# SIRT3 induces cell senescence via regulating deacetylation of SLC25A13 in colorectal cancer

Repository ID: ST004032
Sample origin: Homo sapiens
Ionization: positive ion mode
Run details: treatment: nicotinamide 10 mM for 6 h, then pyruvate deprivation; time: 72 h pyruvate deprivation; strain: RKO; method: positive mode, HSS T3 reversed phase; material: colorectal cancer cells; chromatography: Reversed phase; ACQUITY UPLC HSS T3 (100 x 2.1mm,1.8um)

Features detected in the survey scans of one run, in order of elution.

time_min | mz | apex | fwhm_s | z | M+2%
1.51 | 260.8136 | 8.1e5 | 7 | - | -
1.51 | 282.0077 | 7.9e5 | 3 | - | -
1.51 | 458.7151 | 7.6e5 | 9 | - | -
1.51 | 454.7209 | 6.9e5 | 9 | - | -
1.51 | 154.8798 | 6.1e5 | 9 | - | -
1.51 | 604.5692 | 5.8e5 | 5 | - | -
1.51 | 608.5637 | 5.6e5 | 6 | - | -
1.51 | 277.9662 | 5.2e5 | 5 | - | -
1.51 | 504.6271 | 5.2e5 | 5 | - | -
1.51 | 342.7983 | 5.2e5 | 9 | - | -
1.51 | 450.6627 | 5.1e5 | 6 | - | -
1.51 | 550.6054 | 5.1e5 | 9 | - | -
1.51 | 782.4387 | 4.9e5 | 6 | - | -
1.51 | 486.6558 | 4.7e5 | 6 | - | -
1.51 | 574.6319 | 4.4e5 | 9 | - | -
1.51 | 508.6212 | 4.3e5 | 7 | - | -
1.51 | 332.7963 | 4.3e5 | 9 | - | -
1.51 | 622.5401 | 4.3e5 | 4 | - | -
1.51 | 105.0730 | 4.0e5 | 14 | - | -
1.51 | 444.6714 | 3.8e5 | 7 | - | -
1.51 | 632.5898 | 3.7e5 | 5 | - | -
1.51 | 392.7045 | 3.5e5 | 6 | - | -
1.51 | 326.8037 | 3.4e5 | 5 | - | -
1.51 | 436.6858 | 3.4e5 | 8 | - | -
1.52 | 196.8643 | 2.8e6 | 10 | - | -
1.52 | 198.8613 | 2.8e6 | 10 | - | -
1.52 | 280.8460 | 2.3e6 | 12 | - | -
1.52 | 338.8043 | 1.4e6 | 11 | - | -
1.52 | 318.8195 | 1.0e6 | 12 | - | -
1.52 | 548.6081 | 9.1e5 | 6 | - | -
1.52 | 390.7073 | 8.8e5 | 6 | - | -
1.52 | 200.8584 | 8.7e5 | 9 | - | -
1.52 | 428.6976 | 8.6e5 | 6 | - | -
1.52 | 388.7101 | 8.5e5 | 8 | - | -
1.52 | 376.7778 | 7.9e5 | 11 | - | -
1.52 | 448.6658 | 7.4e5 | 8 | - | -
1.52 | 606.5664 | 6.9e5 | 5 | - | -
1.52 | 432.7392 | 6.9e5 | 8 | - | -
1.52 | 142.9000 | 6.5e5 | 8 | - | -
1.52 | 212.8381 | 6.4e5 | 8 | - | -
1.52 | 546.6109 | 6.0e5 | 6 | - | -
1.52 | 214.8352 | 5.4e5 | 10 | - | -
1.52 | 386.7131 | 4.9e5 | 7 | - | -
1.52 | 346.0259 | 4.8e5 | 9 | - | -
1.52 | 506.6242 | 4.7e5 | 7 | - | -
1.52 | 194.1168 | 4.4e5 | 12 | - | -
1.52 | 320.8166 | 4.2e5 | 10 | - | -
1.52 | 273.9607 | 3.9e5 | 14 | - | -
1.52 | 264.8514 | 3.8e5 | 8 | - | -
1.52 | 450.7101 | 3.2e5 | 7 | - | -
1.53 | 138.9059 | 5.2e6 | 12 | - | -
1.53 | 679.1018 | 2.4e6 | 8 | 1 | -
1.53 | 230.9631 | 1.7e6 | 9 | - | -
1.53 | 701.0838 | 1.2e6 | 6 | 1 | -
1.53 | 233.1122 | 1.1e6 | 7 | - | -
1.53 | 723.0653 | 7.4e5 | 6 | - | -
1.53 | 514.6767 | 7.0e5 | 9 | - | -
1.53 | 310.9033 | 5.2e5 | 7 | - | -
1.53 | 436.7334 | 5.1e5 | 11 | - | -
1.53 | 472.6922 | 5.0e5 | 9 | - | -
1.53 | 799.0600 | 4.2e5 | 8 | - | -
1.53 | 187.0570 | 4.0e5 | 15 | - | -
1.53 | 248.1482 | 3.9e5 | 5 | - | -
1.53 | 132.9868 | 3.6e5 | 7 | - | -
1.55 | 146.0265 | 4.5e6 | 3 | - | -
1.55 | 657.1201 | 3.3e6 | 8 | 1 | 9
1.55 | 156.0762 | 3.2e6 | 13 | - | -
1.55 | 235.9954 | 1.3e6 | 4 | - | -
1.55 | 252.9449 | 1.1e6 | 8 | - | -
1.55 | 257.9771 | 8.8e5 | 3 | - | -
1.55 | 100.0217 | 6.5e5 | 4 | - | -
1.55 | 207.9714 | 5.8e5 | 11 | - | -
1.55 | 133.0967 | 3.8e5 | 7 | - | -
1.55 | 104.1103 | 3.8e5 | 13 | - | -
1.55 | 350.9214 | 3.3e5 | 10 | - | -
1.56 | 208.9813 | 2.8e6 | 9 | - | -
1.56 | 308.0807 | 2.4e6 | 8 | 2 | -
1.56 | 260.8612 | 9.7e5 | 14 | - | -
1.56 | 110.0712 | 7.9e5 | 13 | - | -
1.56 | 374.7809 | 5.7e5 | 9 | - | -
1.56 | 433.0072 | 5.6e5 | 6 | - | -
1.56 | 354.7781 | 5.4e5 | 9 | - | -
1.56 | 274.8379 | 5.4e5 | 10 | - | -
1.56 | 122.0809 | 4.5e5 | 12 | - | -
1.56 | 400.8041 | 4.3e5 | 14 | - | -
1.56 | 186.0156 | 4.2e5 | 19 | - | -
1.56 | 329.9219 | 3.5e5 | 15 | - | -
1.56 | 163.1152 | 3.2e5 | 17 | - | -
1.58 | 431.9936 | 1.1e6 | 10 | - | -
1.58 | 219.0257 | 5.1e5 | 9 | - | -
1.58 | 185.0316 | 4.3e5 | 16 | - | -
1.58 | 276.8352 | 4.0e5 | 14 | - | -
1.58 | 285.9159 | 4.0e5 | 13 | - | -
1.58 | 121.0686 | 3.7e5 | 12 | - | -
1.58 | 334.7935 | 3.5e5 | 14 | - | -
1.58 | 217.0462 | 3.3e5 | 15 | - | -
1.59 | 346.0456 | 1.2e6 | 16 | - | -
1.59 | 200.9058 | 9.9e5 | 16 | - | -
1.59 | 150.0132 | 8.3e5 | 15 | - | -
1.59 | 177.0240 | 5.1e5 | 14 | - | -
1.59 | 491.9491 | 4.3e5 | 8 | - | -
1.59 | 104.1034 | 3.5e5 | 19 | - | -
1.61 | 374.0348 | 3.9e6 | 11 | 1 | -
1.61 | 472.0119 | 1.3e6 | 16 | - | -
1.61 | 493.9937 | 1.2e6 | 10 | - | -
1.61 | 155.0420 | 9.0e5 | 15 | - | -
1.61 | 156.0261 | 8.7e5 | 15 | - | -
1.61 | 368.0272 | 7.1e5 | 10 | - | -
1.61 | 489.9525 | 5.8e5 | 9 | - | -
1.61 | 390.0090 | 5.8e5 | 9 | - | -
1.61 | 433.9907 | 5.3e5 | 7 | - | -
1.61 | 296.0646 | 4.9e5 | 15 | - | -
1.61 | 148.0033 | 4.6e5 | 17 | - | -
1.61 | 124.9372 | 4.3e5 | 21 | - | -
1.61 | 551.9518 | 4.1e5 | 10 | - | -
1.62 | 203.0517 | 3.3e6 | 15 | 1 | -
1.62 | 280.0907 | 2.0e6 | 21 | 1 | -
1.62 | 164.0287 | 2.0e6 | 18 | - | -
1.62 | 238.0439 | 6.5e5 | 20 | - | -
1.62 | 336.8379 | 3.4e5 | 12 | - | -
1.64 | 191.0395 | 1.2e6 | 19 | - | -
1.64 | 169.9851 | 7.4e5 | 13 | - | -
1.64 | 216.0623 | 7.1e5 | 27 | - | -
1.64 | 185.9895 | 6.7e5 | 18 | - | -
1.64 | 148.0792 | 3.8e5 | 11 | - | -
1.65 | 190.0118 | 4.0e6 | 45 | 1 | -
1.65 | 169.0576 | 2.3e6 | 16 | - | -
1.65 | 259.1122 | 9.5e5 | 16 | - | -
1.65 | 360.0454 | 8.8e5 | 18 | - | -
1.65 | 133.0604 | 8.8e5 | 15 | - | -
1.65 | 284.8875 | 8.3e5 | 18 | - | -
1.65 | 322.8609 | 4.6e5 | 18 | - | -
1.65 | 283.9870 | 4.2e5 | 12 | - | -
1.65 | 613.9516 | 3.6e5 | 10 | - | -
1.65 | 344.8429 | 3.3e5 | 10 | - | -
1.66 | 142.0470 | 2.3e6 | 19 | - | -
1.66 | 333.9634 | 7.2e5 | 15 | - | -
1.66 | 126.0216 | 7.1e5 | 19 | - | -
1.66 | 172.9763 | 5.2e5 | 16 | - | -
1.66 | 382.0273 | 5.2e5 | 12 | - | -
1.66 | 212.9526 | 4.8e5 | 13 | - | -
1.66 | 260.0259 | 4.5e5 | 18 | - | -
1.66 | 431.9399 | 3.7e5 | 10 | - | -
1.66 | 171.0450 | 3.6e5 | 24 | - | -
1.68 | 450.0298 | 1.5e6 | 20 | - | -
1.68 | 404.8456 | 5.7e5 | 13 | - | -
1.68 | 119.0852 | 5.4e5 | 6 | - | -
1.68 | 591.9699 | 3.5e5 | 15 | - | -
1.68 | 409.9579 | 3.2e5 | 10 | - | -
1.69 | 262.9057 | 3.8e6 | 16 | - | -
1.69 | 311.9817 | 1.0e6 | 17 | - | -
1.69 | 502.8222 | 4.0e5 | 10 | - | -
1.71 | 382.8639 | 1.5e6 | 13 | - | -
1.71 | 289.9999 | 7.5e5 | 15 | - | -
1.71 | 360.8818 | 3.7e5 | 13 | - | -
1.71 | 357.0540 | 3.6e5 | 17 | - | -
1.72 | 240.9238 | 1.2e6 | 14 | - | -
1.72 | 278.8795 | 6.0e5 | 18 | - | -
1.72 | 309.1364 | 5.6e5 | 5 | - | -
1.72 | 100.9885 | 4.7e5 | 14 | - | -
1.72 | 98.9808 | 3.6e5 | 7 | - | -
1.72 | 398.8379 | 3.2e5 | 7 | - | -
1.74 | 196.9603 | 4.9e5 | 17 | - | -
1.74 | 168.9890 | 4.4e5 | 14 | - | -
1.74 | 243.0254 | 3.7e5 | 25 | - | -
1.74 | 402.9757 | 3.2e5 | 8 | - | -
1.75 | 338.0636 | 9.5e5 | 21 | - | -
1.76 | 149.9604 | 3.4e5 | 26 | - | -
1.78 | 129.0542 | 1.1e6 | 26 | - | -
1.79 | 263.1450 | 1.0e6 | 13 | - | -
1.79 | 242.1124 | 6.0e5 | 10 | - | -
1.79 | 140.9942 | 4.8e5 | 20 | - | -
1.79 | 335.0721 | 3.6e5 | 14 | - | -
1.79 | 249.1546 | 3.4e5 | 19 | - | -
1.79 | 98.9876 | 3.2e5 | 19 | - | -
1.81 | 113.0595 | 6.0e5 | 32 | - | -
1.81 | 196.0198 | 5.3e5 | 20 | - | -
1.81 | 192.9744 | 4.5e5 | 14 | - | -
1.82 | 157.0101 | 4.2e6 | 6 | - | -
1.82 | 178.9919 | 3.0e6 | 8 | - | -
1.82 | 298.9501 | 6.3e5 | 9 | - | -
1.84 | 136.0613 | 3.8e6 | 10 | - | -
1.84 | 254.9741 | 1.3e6 | 13 | - | -
1.84 | 186.9995 | 1.0e6 | 28 | - | -
1.84 | 346.0384 | 4.9e5 | 5 | - | -
1.85 | 324.0576 | 1.8e6 | 6 | - | -
1.85 | 306.1282 | 6.2e5 | 6 | - | -
1.87 | 335.0623 | 3.7e6 | 5 | 1 | -
1.87 | 86.0603 | 2.5e6 | 59 | - | -
1.87 | 283.1248 | 1.6e6 | 16 | - | -
1.87 | 113.0595 | 7.6e5 | 5 | - | -
1.87 | 234.9968 | 3.9e5 | 7 | - | -
1.87 | 357.0438 | 3.5e5 | 3 | - | -
1.87 | 123.0802 | 3.1e5 | 33 | - | -
1.88 | 143.0334 | 2.6e6 | 21 | - | -
1.88 | 267.1187 | 6.9e5 | 30 | - | -
1.88 | 99.0554 | 5.6e5 | 36 | - | -
1.88 | 256.2623 | 3.4e5 | 24 | - | -
1.88 | 369.2478 | 3.2e5 | 12 | - | -
1.90 | 109.0283 | 7.5e5 | 266 | - | -
1.90 | 118.0811 | 4.2e5 | 8 | - | -
1.91 | 249.1069 | 2.4e6 | 6 | - | -
1.91 | 310.1116 | 8.6e5 | 24 | - | -
1.91 | 362.9835 | 7.5e5 | 15 | - | -
1.91 | 271.0888 | 5.0e5 | 5 | - | -
1.91 | 322.9912 | 4.2e5 | 20 | - | -
1.91 | 222.0963 | 3.7e5 | 21 | - | -
1.93 | 140.0676 | 2.0e6 | 9 | - | -
1.93 | 135.0024 | 2.0e6 | 16 | - | -
1.93 | 124.0390 | 1.7e6 | 38 | - | -
1.93 | 269.1344 | 6.2e5 | 9 | - | -
1.93 | 148.0390 | 5.4e5 | 31 | - | -
1.93 | 364.0633 | 3.7e5 | 16 | - | -
1.94 | 255.0963 | 3.6e6 | 6 | 1 | -
1.94 | 245.1121 | 8.1e5 | 4 | - | -
1.94 | 115.0752 | 6.6e5 | 48 | - | -
1.94 | 119.0831 | 5.4e5 | 5 | - | -
1.94 | 279.1108 | 4.6e5 | 7 | - | -
1.94 | 229.1172 | 4.2e5 | 6 | - | -
1.96 | 118.0817 | 5.9e5 | 8 | - | -
1.97 | 188.0344 | 2.0e6 | 11 | - | -
1.97 | 124.0390 | 1.5e6 | 3 | - | -
1.97 | 140.0701 | 7.4e5 | 50 | - | -
1.97 | 194.0215 | 4.2e5 | 11 | - | -
1.98 | 101.0032 | 2.3e6 | 9 | - | -
1.98 | 194.0474 | 8.2e5 | 8 | - | -
1.98 | 116.1068 | 5.8e5 | 44 | - | -
1.98 | 125.0706 | 5.0e5 | 34 | - | -
1.98 | 157.0854 | 4.2e5 | 24 | - | -
1.98 | 125.0957 | 4.1e5 | 95 | - | -
1.98 | 652.0492 | 4.1e5 | 19 | - | -
2.00 | 331.9574 | 5.1e5 | 16 | - | -
2.00 | 366.0948 | 4.7e5 | 18 | - | -
2.00 | 339.0830 | 3.2e5 | 14 | - | -
2.01 | 341.0020 | 6.3e5 | 23 | - | -
2.03 | 191.0477 | 1.2e6 | 7 | - | -
2.03 | 113.0595 | 6.9e5 | 7 | - | -
2.03 | 261.1546 | 5.6e5 | 7 | - | -
2.03 | 142.0493 | 5.2e5 | 42 | - | -
2.03 | 228.0620 | 4.7e5 | 4 | - | -
2.03 | 261.0358 | 4.2e5 | 25 | - | -
2.03 | 95.0605 | 4.0e5 | 27 | - | -
2.03 | 297.0812 | 3.3e5 | 31 | - | -
2.03 | 189.1114 | 3.1e5 | 35 | - | -
2.04 | 141.0653 | 1.6e6 | 7 | - | -
2.04 | 277.1018 | 1.3e6 | 5 | - | -
2.04 | 108.0444 | 1.3e6 | 42 | - | -
2.04 | 214.0135 | 1.3e6 | 7 | - | -
2.04 | 167.0559 | 7.5e5 | 30 | - | -
2.04 | 173.0914 | 5.2e5 | 11 | - | -
2.04 | 246.1074 | 5.1e5 | 5 | - | -
2.04 | 148.0963 | 4.8e5 | 19 | - | -
2.04 | 139.0861 | 3.3e5 | 40 | - | -
2.06 | 101.0962 | 4.8e6 | 31 | - | -
2.06 | 217.0674 | 4.8e6 | 8 | - | -
2.06 | 146.0265 | 3.4e6 | 7 | - | -
2.06 | 85.0287 | 3.3e6 | 31 | - | -
2.06 | 160.1326 | 2.0e6 | 6 | - | -
2.06 | 93.0548 | 1.6e6 | 239 | - | -
2.06 | 100.0217 | 5.7e5 | 7 | - | -
2.06 | 292.1012 | 3.9e5 | 14 | - | -
2.07 | 113.0232 | 9.6e5 | 37 | - | -
2.07 | 212.1120 | 8.0e5 | 7 | - | -
2.07 | 113.0595 | 6.9e5 | 9 | - | -
2.07 | 131.0334 | 6.7e5 | 51 | - | -
2.07 | 274.0908 | 5.4e5 | 15 | - | -
2.07 | 103.1118 | 4.1e5 | 17 | - | -
2.07 | 138.1353 | 4.0e5 | 31 | - | -
2.07 | 103.0583 | 3.1e5 | 17 | - | -
2.09 | 104.0529 | 3.6e6 | 10 | - | -
2.09 | 167.0920 | 1.5e6 | 7 | - | -
2.09 | 190.9629 | 1.1e6 | 10 | - | -
2.09 | 179.9708 | 6.2e5 | 16 | - | -
2.09 | 160.0597 | 4.4e5 | 13 | - | -
2.09 | 231.0966 | 3.3e5 | 4 | - | -
2.09 | 225.1840 | 3.1e5 | 14 | - | -
2.09 | 330.0927 | 3.1e5 | 8 | - | -
2.10 | 87.0807 | 2.4e6 | 96 | - | -
2.10 | 87.0443 | 1.8e6 | 55 | - | -
2.10 | 219.0966 | 9.3e5 | 8 | - | -
2.10 | 118.0497 | 7.6e5 | 79 | - | -
2.10 | 155.0809 | 4.7e5 | 13 | - | -
2.10 | 192.9634 | 4.6e5 | 10 | - | -
2.10 | 133.9656 | 4.5e5 | 11 | - | -
2.10 | 231.9857 | 3.6e5 | 16 | - | -
2.11 | 113.0208 | 2.8e6 | 4 | - | -
2.11 | 124.0390 | 2.0e6 | 14 | - | -
2.11 | 146.0917 | 1.4e6 | 4 | - | -
2.11 | 129.0542 | 1.1e6 | 37 | - | -
2.11 | 174.9906 | 1.0e6 | 13 | - | -
2.11 | 205.9863 | 6.3e5 | 14 | - | -
2.11 | 223.0333 | 5.9e5 | 10 | - | -
2.11 | 219.1330 | 4.3e5 | 5 | - | -
2.11 | 177.0237 | 4.2e5 | 14 | - | -
2.13 | 102.0550 | 4.9e6 | 18 | - | -
2.13 | 137.0647 | 3.2e6 | 4 | - | -
2.13 | 103.0390 | 3.2e6 | 43 | - | -
2.13 | 251.9915 | 1.4e6 | 13 | - | -
2.13 | 114.0548 | 1.4e6 | 273 | - | -
2.13 | 279.9863 | 1.2e6 | 12 | - | -
2.13 | 137.0587 | 9.7e5 | 9 | - | -
2.13 | 193.0012 | 8.7e5 | 14 | - | -
2.13 | 201.0514 | 8.0e5 | 9 | - | -
2.13 | 161.9603 | 5.8e5 | 20 | - | -
2.13 | 111.0803 | 5.2e5 | 14 | - | -
2.13 | 164.0910 | 5.0e5 | 5 | - | -
2.13 | 155.0278 | 4.5e5 | 6 | - | -
2.13 | 334.9740 | 4.1e5 | 10 | - | -
2.13 | 275.0073 | 3.4e5 | 16 | - | -
2.14 | 233.9811 | 4.9e6 | 12 | - | -
2.14 | 346.0077 | 1.5e6 | 10 | - | -
2.14 | 151.9955 | 1.1e6 | 5 | - | -
2.14 | 186.0866 | 7.0e5 | 6 | - | -
2.14 | 413.0855 | 4.5e5 | 10 | - | -
2.14 | 235.0996 | 3.3e5 | 27 | - | -
2.16 | 104.1070 | 3.7e6 | 5 | - | -
2.16 | 152.0488 | 3.6e6 | 8 | - | -
2.16 | 189.1226 | 3.2e6 | 7 | 1 | -
2.16 | 326.0906 | 1.5e6 | 9 | - | -
2.16 | 152.0479 | 1.1e6 | 12 | - | -
2.16 | 123.0438 | 8.9e5 | 65 | - | -
2.16 | 151.9761 | 8.8e5 | 13 | - | -
2.16 | 142.0493 | 5.7e5 | 25 | - | -
2.16 | 96.8408 | 4.2e5 | 8 | - | -
2.16 | 217.9612 | 3.2e5 | 7 | - | -
2.16 | 149.9983 | 3.2e5 | 13 | - | -
2.17 | 152.0509 | 3.3e6 | 4 | 1 | 24
2.17 | 143.0334 | 3.0e6 | 12 | - | -
2.17 | 152.0644 | 1.8e6 | 7 | 1 | 74
2.17 | 207.9656 | 1.7e6 | 21 | - | -
2.17 | 301.9817 | 1.1e6 | 17 | - | -
2.17 | 189.9551 | 4.1e5 | 16 | - | -
2.17 | 481.1205 | 3.2e5 | 8 | - | -
2.19 | 153.0400 | 5.2e6 | 8 | 1 | -
2.19 | 184.0458 | 6.4e5 | 6 | - | -
2.19 | 454.1532 | 5.3e5 | 5 | - | -
2.19 | 230.9814 | 4.2e5 | 21 | - | -
2.19 | 177.9916 | 4.1e5 | 17 | - | -
2.19 | 388.1076 | 3.5e5 | 9 | - | -
2.19 | 168.0510 | 3.4e5 | 6 | - | -
2.20 | 135.0296 | 3.3e6 | 8 | - | -
2.20 | 110.0348 | 1.5e6 | 7 | - | -
2.20 | 365.1109 | 1.4e6 | 7 | - | -
2.20 | 317.1011 | 1.4e6 | 13 | - | -
2.20 | 255.2306 | 1.4e6 | 385 | - | -
2.20 | 341.0603 | 1.2e6 | 16 | - | -
2.20 | 304.1011 | 9.5e5 | 5 | - | -
2.20 | 128.1066 | 8.4e5 | 122 | - | -
2.20 | 128.0420 | 7.8e5 | 392 | - | -
2.20 | 759.1339 | 6.7e5 | 7 | - | -
2.20 | 417.1222 | 5.9e5 | 7 | - | -
2.20 | 230.1126 | 5.5e5 | 16 | - | -
2.20 | 175.0350 | 3.8e5 | 7 | - | -
2.21 | 244.0917 | 5.2e6 | 9 | 1 | -
2.21 | 459.1383 | 3.4e6 | 9 | 1 | -
2.21 | 476.0905 | 1.2e6 | 9 | - | -
2.21 | 113.0381 | 6.0e5 | 11 | - | -
2.21 | 266.0734 | 4.6e5 | 9 | - | -
2.21 | 105.0562 | 4.4e5 | 10 | - | -
2.21 | 353.9528 | 3.5e5 | 11 | - | -
2.21 | 167.1060 | 3.4e5 | 12 | - | -
2.23 | 81.0702 | 4.7e6 | 3 | - | -
2.23 | 151.0573 | 1.7e6 | 12 | - | -
2.23 | 128.0450 | 7.8e5 | 15 | - | -
2.23 | 113.0594 | 7.6e5 | 3 | - | -
2.23 | 487.1762 | 4.4e5 | 4 | - | -
2.24 | 215.0152 | 3.8e5 | 8 | - | -
2.26 | 172.0395 | 3.1e6 | 15 | - | -
2.26 | 99.0441 | 2.4e6 | 62 | 1 | -
2.26 | 87.0265 | 1.7e6 | 12 | - | -
2.26 | 124.0754 | 3.8e5 | 16 | - | -
2.27 | 474.0922 | 1.0e6 | 5 | - | -
2.27 | 95.0241 | 6.4e5 | 17 | - | -
2.27 | 257.9558 | 4.9e5 | 5 | - | -
2.27 | 105.0004 | 4.9e5 | 11 | - | -
2.27 | 134.0307 | 4.0e5 | 4 | - | -
2.29 | 96.0081 | 2.1e6 | 14 | - | -
2.29 | 114.0314 | 1.0e6 | 10 | - | -
2.29 | 229.9611 | 7.4e5 | 7 | - | -
2.29 | 212.9583 | 6.8e5 | 8 | - | -
2.29 | 168.0483 | 6.6e5 | 30 | - | -
2.29 | 217.1286 | 5.4e5 | 6 | - | -
2.29 | 230.9690 | 4.5e5 | 6 | - | -
2.29 | 278.9798 | 4.4e5 | 4 | - | -
2.29 | 214.9966 | 4.1e5 | 4 | - | -
2.29 | 172.9765 | 3.9e5 | 11 | - | -
2.29 | 120.9806 | 3.8e5 | 20 | - | -
2.29 | 295.0581 | 3.5e5 | 4 | - | -
2.30 | 189.0862 | 1.1e6 | 6 | - | -
2.30 | 101.0234 | 1.1e6 | 86 | - | -
2.30 | 85.0109 | 7.1e5 | 17 | - | -
2.30 | 418.1061 | 4.2e5 | 11 | - | -
2.30 | 219.1330 | 4.2e5 | 5 | - | -
2.30 | 368.0031 | 3.9e5 | 9 | - | -
2.30 | 217.0673 | 3.7e5 | 11 | - | -
2.30 | 172.0597 | 3.7e5 | 15 | - | -
2.30 | 295.9824 | 3.5e5 | 6 | - | -
2.32 | 290.1331 | 2.0e6 | 18 | - | -
2.32 | 347.0234 | 2.0e6 | 8 | 1 | -
2.32 | 211.0679 | 1.4e6 | 5 | - | -
